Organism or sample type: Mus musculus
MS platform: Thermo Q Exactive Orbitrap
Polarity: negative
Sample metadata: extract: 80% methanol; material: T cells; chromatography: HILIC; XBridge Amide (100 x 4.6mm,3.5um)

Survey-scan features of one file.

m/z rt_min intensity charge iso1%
194.989 3.17 1.4e5 - -
164.891 3.17 1.4e5 - -
169.062 3.17 9.1e4 - -
199.134 3.17 7.7e4 - -
358.224 3.17 7.6e4 - -
158.995 3.17 4.6e4 - -
198.150 3.17 4.2e4 - -
182.057 3.17 3.8e4 - -
499.172 3.20 3.7e5 - -
421.156 3.20 3.4e5 - -
371.060 3.20 2.4e5 - -
152.035 3.20 2.1e5 - -
431.171 3.20 1.9e5 - -
287.223 3.20 1.6e5 - -
346.177 3.20 1.6e5 - -
536.148 3.20 1.4e5 - -
602.455 3.20 1.3e5 - -
538.145 3.20 1.2e5 - -
210.963 3.20 1.1e5 - -
223.134 3.20 8.9e4 - -
299.223 3.20 8.6e4 - -
143.050 3.20 7.5e4 - -
333.220 3.20 5.4e4 - -
197.155 3.23 1.6e5 - -
165.979 3.23 1.3e5 - -
235.170 3.23 1.2e5 - -
283.228 3.23 8.0e4 - -
360.239 3.23 6.5e4 - -
94.925 3.23 3.4e4 - -
362.714 3.23 3.0e4 - -
149.061 3.26 1.5e5 - -
372.229 3.26 1.0e5 - -
89.044 3.26 2.3e4 - -
459.166 3.29 1.8e5 - -
169.087 3.29 1.6e5 - -
225.062 3.29 1.2e5 - -
165.041 3.29 1.1e5 - -
273.134 3.29 1.0e5 - -
233.155 3.29 8.9e4 - -
225.150 3.29 7.7e4 - -
224.104 3.29 7.3e4 - -
198.840 3.29 5.2e4 - -
168.030 3.29 5.2e4 - -
211.170 3.29 4.2e4 - -
154.062 3.29 4.1e4 - -
166.015 3.29 3.8e4 - -
168.067 3.29 3.6e4 - -
156.997 3.29 3.4e4 - -
563.251 3.29 3.3e4 - -
229.156 3.29 3.0e4 - -
249.149 3.32 2.0e5 - -
437.137 3.32 1.6e5 - -
362.172 3.32 1.4e5 - -
130.243 3.32 1.2e5 - -
255.197 3.32 1.0e5 - -
444.166 3.32 9.4e4 - -
116.067 3.32 6.1e4 - -
123.009 3.32 5.9e4 - -
134.025 3.32 4.6e4 - -
447.166 3.32 3.8e4 - -
627.523 3.32 3.3e4 - -
160.911 3.32 3.0e4 - -
140.072 3.32 2.9e4 - -
505.338 3.32 2.7e4 - -
135.045 3.34 3.7e5 1 9
185.155 3.34 3.6e5 - -
151.040 3.34 2.2e5 - -
318.146 3.34 2.1e5 - -
311.092 3.34 1.3e5 - -
378.167 3.34 9.5e4 - -
196.843 3.34 6.6e4 - -
257.139 3.34 4.3e4 - -
401.161 3.34 4.1e4 - -
158.912 3.34 2.8e4 - -
150.002 3.37 9.6e4 - -
285.243 3.37 6.6e4 - -
213.113 3.37 3.7e4 - -
169.123 3.37 3.6e4 - -
195.139 3.40 1.2e5 - -
155.071 3.40 1.2e5 - -
99.045 3.40 9.4e4 - -
113.061 3.40 8.5e4 - -
289.166 3.40 8.3e4 - -
115.004 3.40 7.6e4 - -
347.208 3.40 6.1e4 - -
475.161 3.40 5.7e4 - -
331.213 3.40 5.6e4 - -
405.250 3.40 4.8e4 - -
187.051 3.40 4.0e4 - -
139.076 3.40 3.8e4 - -
172.061 3.40 2.6e4 - -
417.156 3.43 4.3e5 1 20
185.082 3.43 1.4e5 - -
89.022 3.43 1.3e5 - -
257.176 3.43 9.1e4 - -
305.161 3.43 5.9e4 - -
243.124 3.43 4.3e4 - -
135.895 3.43 3.1e4 - -
231.135 3.46 2.9e5 - -
293.176 3.46 1.9e5 - -
